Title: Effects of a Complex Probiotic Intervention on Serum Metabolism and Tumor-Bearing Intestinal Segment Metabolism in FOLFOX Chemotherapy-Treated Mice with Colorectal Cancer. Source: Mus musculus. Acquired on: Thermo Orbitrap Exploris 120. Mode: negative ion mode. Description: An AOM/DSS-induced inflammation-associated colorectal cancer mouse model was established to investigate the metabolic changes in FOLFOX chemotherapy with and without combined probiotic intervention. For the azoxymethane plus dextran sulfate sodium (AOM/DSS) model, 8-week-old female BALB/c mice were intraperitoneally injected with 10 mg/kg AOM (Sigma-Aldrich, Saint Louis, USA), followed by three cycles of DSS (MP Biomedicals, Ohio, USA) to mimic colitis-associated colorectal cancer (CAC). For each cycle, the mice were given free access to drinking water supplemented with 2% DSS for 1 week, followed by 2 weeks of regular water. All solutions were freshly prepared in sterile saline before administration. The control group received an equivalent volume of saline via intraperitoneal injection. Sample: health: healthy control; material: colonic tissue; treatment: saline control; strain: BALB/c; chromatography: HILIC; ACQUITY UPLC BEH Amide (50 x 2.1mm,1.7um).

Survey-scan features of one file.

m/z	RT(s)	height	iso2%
77.709	111	1.8e5	-
323.072	111	1.5e5	-
321.049	112	1.6e6	-
871.555	112	1.4e6	-
362.049	112	1.3e6	-
224.067	112	1.3e6	-
895.552	112	1.2e6	-
275.008	112	1.1e6	-
534.258	112	1.1e6	-
911.526	112	8.7e5	-
647.305	112	7.8e5	-
205.028	112	6.5e5	-
250.057	112	5.5e5	-
458.265	112	4.9e5	-
159.029	112	3.5e5	-
236.041	112	3.3e5	-
594.269	112	3.1e5	-
180.077	112	2.8e5	-
242.006	112	2.6e5	-
356.170	112	2.2e5	-
215.018	112	2.0e5	-
194.056	112	1.9e5	-
158.061	112	1.9e5	-
227.066	112	1.8e5	-
395.032	112	1.6e5	-
100.004	112	1.5e6	-
250.950	112	1.2e6	-
959.643	112	1.2e6	-
845.539	112	1.1e6	-
674.387	112	1.1e6	-
626.267	112	1.1e6	-
325.040	112	1.0e6	-
99.008	112	9.3e5	-
788.541	112	7.0e5	-
130.014	112	6.5e5	-
330.023	112	5.6e5	-
414.125	112	5.1e5	-
367.097	112	5.0e5	-
622.442	112	4.8e5	-
109.040	112	4.6e5	-
106.041	112	4.2e5	-
261.054	112	3.3e5	-
254.220	112	2.6e5	-
104.034	112	2.5e5	-
349.098	112	2.4e5	-
72.993	112	2.2e5	-
294.031	112	1.6e5	-
272.070	112	1.6e5	-
521.259	113	1.4e6	-
690.345	113	1.3e6	-
325.105	113	1.0e6	-
580.359	113	7.0e5	-
537.232	113	5.5e5	-
726.343	113	5.5e5	-
833.514	113	4.4e5	-
452.276	113	3.5e5	-
241.046	113	2.4e5	-
405.203	113	2.3e5	-
256.019	113	1.9e5	-
171.040	113	1.7e5	-
441.088	114	1.6e6	-
687.185	114	1.5e6	-
352.123	114	1.5e6	-
349.075	114	9.5e5	-
352.049	114	8.9e5	-
263.039	114	8.4e5	-
305.046	114	7.4e5	-
280.066	114	7.3e5	-
457.060	114	7.0e5	-
612.387	114	6.8e5	-
594.411	114	6.5e5	-
241.057	114	4.6e5	-
78.263	114	4.5e5	-
368.023	114	4.5e5	-
557.318	114	4.3e5	-
702.346	114	4.2e5	-
366.104	114	3.7e5	-
402.043	114	3.2e5	-
646.356	114	3.2e5	-
596.426	114	3.1e5	-
120.969	114	2.8e5	-
548.295	114	2.6e5	-
530.171	114	2.5e5	-
290.060	114	2.2e5	-
459.100	114	2.1e5	-
303.049	114	1.7e6	-
557.134	114	1.6e6	-
281.050	114	1.2e6	-
573.104	114	1.1e6	-
825.214	114	8.5e5	-
998.456	114	8.2e5	-
841.186	114	5.6e5	-
478.095	114	5.6e5	-
746.176	114	4.5e5	-
637.307	114	3.6e5	-
624.422	114	3.5e5	-
277.023	114	3.0e5	-
235.108	114	1.9e5	-
379.085	115	1.7e6	-
395.059	115	1.4e6	-
762.402	115	1.3e6	-
1071.311	115	1.2e6	-
135.032	115	9.6e5	-
1030.482	115	5.4e5	-
592.396	115	4.9e5	-
261.045	115	3.4e5	-
647.163	115	3.2e5	-
853.434	115	2.5e5	-
283.254	115	2.1e5	-
390.168	115	1.5e5	-
453.164	115	1.3e5	-
748.386	116	1.1e6	-
71.014	116	1.1e6	-
221.011	116	9.4e5	-
658.392	116	8.6e5	-
291.056	116	6.6e5	-
1105.515	116	6.1e5	-
622.406	116	5.3e5	-
810.416	116	5.1e5	-
632.341	116	4.3e5	-
926.472	116	3.4e5	-
86.050	116	3.2e5	-
886.452	116	3.2e5	-
520.374	116	3.0e5	-
610.404	116	2.3e5	-
478.292	116	1.5e6	-
217.011	116	1.2e6	-
1103.757	116	1.2e6	-
307.033	116	6.0e5	-
189.055	116	5.9e5	-
115.021	116	5.5e5	-
724.378	116	5.0e5	-
494.359	116	5.0e5	-
265.118	116	4.6e5	-
708.404	116	4.6e5	-
746.372	116	3.7e5	-
902.427	116	2.5e5	-
305.238	116	1.9e5	-
353.054	116	1.6e5	-
840.456	116	1.3e5	-
1077.741	117	7.9e5	-
584.388	117	7.0e5	-
554.381	117	6.2e5	-
772.423	117	4.2e5	-
760.423	117	3.5e5	-
969.664	117	2.7e5	-
1001.476	117	1.8e5	-
552.365	118	1.2e6	-
811.419	118	1.0e6	-
490.328	118	9.6e5	-
1016.504	118	7.2e5	-
478.327	118	6.8e5	-
971.679	118	6.5e5	-
293.113	118	5.3e5	-
682.389	118	4.7e5	-
632.376	118	4.7e5	-
698.362	118	3.4e5	-
476.276	118	3.2e5	-
1047.733	118	3.2e5	-
480.343	118	2.9e5	-
720.355	118	2.5e5	-
764.415	118	1.7e5	-
516.320	118	1.3e6	25
171.027	118	1.1e6	-
144.066	118	1.0e6	-
1051.726	118	9.5e5	-
494.323	118	8.9e5	-
145.050	118	8.3e5	-
656.338	118	8.1e5	-
1021.717	118	6.6e5	-
241.092	118	6.3e5	-
488.313	118	5.7e5	-
727.412	118	4.0e5	-
579.375	118	3.6e5	-
618.361	118	3.4e5	-
655.355	118	3.2e5	-
931.647	119	1.4e6	-
527.308	119	1.0e6	-
943.648	119	8.8e5	-
576.326	119	7.5e5	-
541.326	119	5.8e5	-
122.024	119	5.4e5	-
592.299	119	5.4e5	-
187.001	119	3.5e5	-
746.409	119	3.0e5	-
282.082	119	2.7e5	-
360.109	119	2.3e5	-
754.375	119	2.1e5	-
915.618	119	1.6e5	-
556.360	120	1.2e6	-
917.636	120	6.0e5	-
927.616	120	4.2e5	-
529.324	120	4.0e5	-
546.315	120	3.6e5	-
549.290	120	3.6e5	-
565.264	120	3.4e5	-
450.261	120	2.4e5	-
211.081	120	2.2e5	-
562.288	120	2.0e5	-
188.056	120	2.0e5	-
242.006	120	1.5e5	-
468.307	120	1.6e6	-
450.297	120	1.4e6	-
919.648	120	7.8e5	-
901.601	120	5.1e5	-
393.198	120	2.8e5	-
275.057	120	2.7e5	-
118.041	120	2.1e5	-
95.025	120	2.0e5	-
515.308	121	1.0e6	-
550.311	121	9.9e5	-
891.618	121	8.6e5	-
566.286	121	7.0e5	-
590.330	121	6.9e5	-
536.274	121	5.3e5	-
630.323	121	4.8e5	-
283.081	121	4.5e5	-
720.392	121	4.2e5	-
875.585	121	3.8e5	-
728.359	121	3.4e5	-
89.047	121	2.7e5	-
649.320	121	2.7e5	-
102.027	121	2.6e5	-
974.458	121	2.1e5	-
560.273	121	2.0e5	-
133.031	121	1.9e5	-
783.389	121	1.9e5	-
701.396	121	1.9e5	-
346.044	121	1.8e5	-
395.032	121	1.7e5	-
236.104	121	1.5e5	-
523.275	122	1.2e6	-
539.248	122	8.4e5	-
520.300	122	7.5e5	-
418.108	122	5.8e5	-
392.032	122	5.2e5	-
330.202	122	4.4e5	-
247.012	122	4.3e5	-
240.098	122	3.8e5	-
303.093	122	2.8e5	-
488.289	122	2.6e5	-
210.037	122	2.5e5	-
389.289	122	2.0e5	-
497.310	122	1.8e5	-
496.255	122	1.7e5	-
641.088	122	1.5e5	-
467.300	122	1.0e6	-
347.035	122	4.1e5	-
239.986	122	3.4e5	-
485.090	122	2.5e5	-
231.035	122	2.1e5	-
281.239	122	1.3e5	-
156.990	123	1.3e6	-
201.025	123	1.0e6	14
253.030	123	1.0e6	-
349.075	123	5.7e5	-
109.040	123	4.3e5	-
365.049	123	4.1e5	-
106.041	123	3.3e5	-
174.001	123	2.4e5	-
180.027	123	1.6e5	-
171.040	123	1.6e5	-
521.259	123	1.5e5	-
112.040	123	1.4e5	-
289.054	123	1.3e5	-
236.004	124	1.6e6	-
217.002	124	1.2e6	-
151.061	124	1.1e6	-
352.050	124	1.0e6	-
284.061	124	9.1e5	-
134.894	124	5.5e5	-
129.019	124	4.8e5	-
160.061	124	4.8e5	-
171.014	124	2.7e5	-
136.891	124	1.9e5	-
221.066	124	1.8e5	-
308.001	124	1.3e5	-
227.999	124	1.3e5	-
201.057	124	1.8e6	-
287.056	124	1.2e6	-
368.023	124	6.1e5	18
200.060	124	4.1e5	-
286.060	124	2.8e5	-
257.042	124	2.7e5	-
325.031	124	2.2e5	-
453.001	124	1.8e5	-
341.004	124	1.7e5	-
450.027	124	1.5e5	-
174.016	124	1.3e5	-
249.078	125	8.3e5	-
302.054	125	4.8e5	-
269.053	125	4.6e5	-
233.077	125	3.0e5	-
248.081	125	2.1e5	-
286.176	125	1.7e5	-
407.279	126	8.9e5	-
453.283	126	3.5e5	-
271.050	126	1.3e5	-
197.066	126	1.3e5	-
437.027	126	1.3e5	-
369.227	126	6.3e5	-
540.329	126	1.6e5	-
291.044	127	4.7e5	-
247.042	127	2.5e5	-
354.039	127	2.5e5	-
213.066	127	1.9e5	-
204.012	127	1.6e5	-
512.298	127	1.4e5	-
157.011	127	1.4e5	-
119.946	128	4.2e5	-
444.080	128	1.7e5	-
240.035	128	1.5e5	-
209.948	128	1.2e6	12
225.926	128	2.4e5	-
191.082	128	1.8e5	-
162.939	129	6.2e5	-
335.059	129	1.9e5	-
172.993	129	1.5e5	-
121.944	129	1.4e5	-
188.971	130	2.2e5	-
129.030	130	8.9e5	-
86.024	130	4.3e5	-
201.124	130	2.7e5	-
231.134	130	2.1e5	-
285.170	130	1.6e5	-
202.987	131	5.0e5	-
288.083	131	4.3e5	-
187.009	131	3.8e5	-
336.061	131	2.7e5	-
306.070	131	2.6e5	-
340.067	131	1.4e5	-
322.044	131	1.4e5	-
510.157	131	1.4e5	-
127.001	132	7.5e5	-
306.057	132	6.8e5	-
251.103	132	4.7e5	-
328.039	132	4.4e5	-
302.098	132	3.9e5	-
305.073	132	3.5e5	-
142.975	132	2.6e5	-
582.376	132	2.1e5	-
278.054	132	1.8e5	-
153.030	132	1.5e5	-
160.040	132	1.4e6	-
204.029	132	7.0e5	-
142.050	132	1.7e5	-
422.058	132	1.4e5	-
206.045	132	1.3e5	-
290.059	133	2.3e5	-
116.928	133	2.1e5	-
393.161	133	1.9e5	-
255.046	133	1.7e5	-
330.166	133	1.6e5	-
556.360	134	4.6e5	-
273.065	134	2.9e5	-
157.025	134	2.2e5	-
115.003	134	1.8e5	-
114.936	134	1.4e5	-
482.324	134	2.7e5	-
230.996	135	6.0e5	-
480.308	135	4.5e5	-
628.310	135	2.1e5	-
101.980	135	1.8e5	-
602.294	136	4.1e5	-
394.161	136	3.4e5	-
172.097	136	1.7e5	-
454.292	137	4.7e5	-
190.071	137	3.1e5	-
206.974	137	2.7e5	-
159.965	137	1.4e5	-
260.077	138	1.3e5	-
570.282	139	4.8e5	-
278.087	139	4.1e5	-
314.064	139	4.0e5	27
222.951	139	3.5e5	-
572.298	139	3.1e5	-
506.287	139	2.2e5	-
653.243	139	1.6e5	-
590.248	139	1.6e5	-
669.217	139	1.6e5	-
88.040	140	1.7e6	-
256.058	140	1.5e6	42
220.082	140	5.7e5	-
119.034	140	5.7e5	-
544.266	140	3.7e5	-
242.051	140	2.9e5	-
215.027	140	2.9e5	-
351.139	140	2.4e5	-
280.103	140	2.2e5	-
212.053	140	1.8e5	-
231.134	140	1.4e5	-
288.039	140	1.4e5	-
643.287	141	6.7e5	-
546.282	141	1.8e5	-
172.957	141	1.4e5	-
431.105	141	1.4e5	-
619.287	141	1.2e6	-
522.282	141	7.6e5	-
480.271	141	5.9e5	-
581.308	141	2.0e5	-
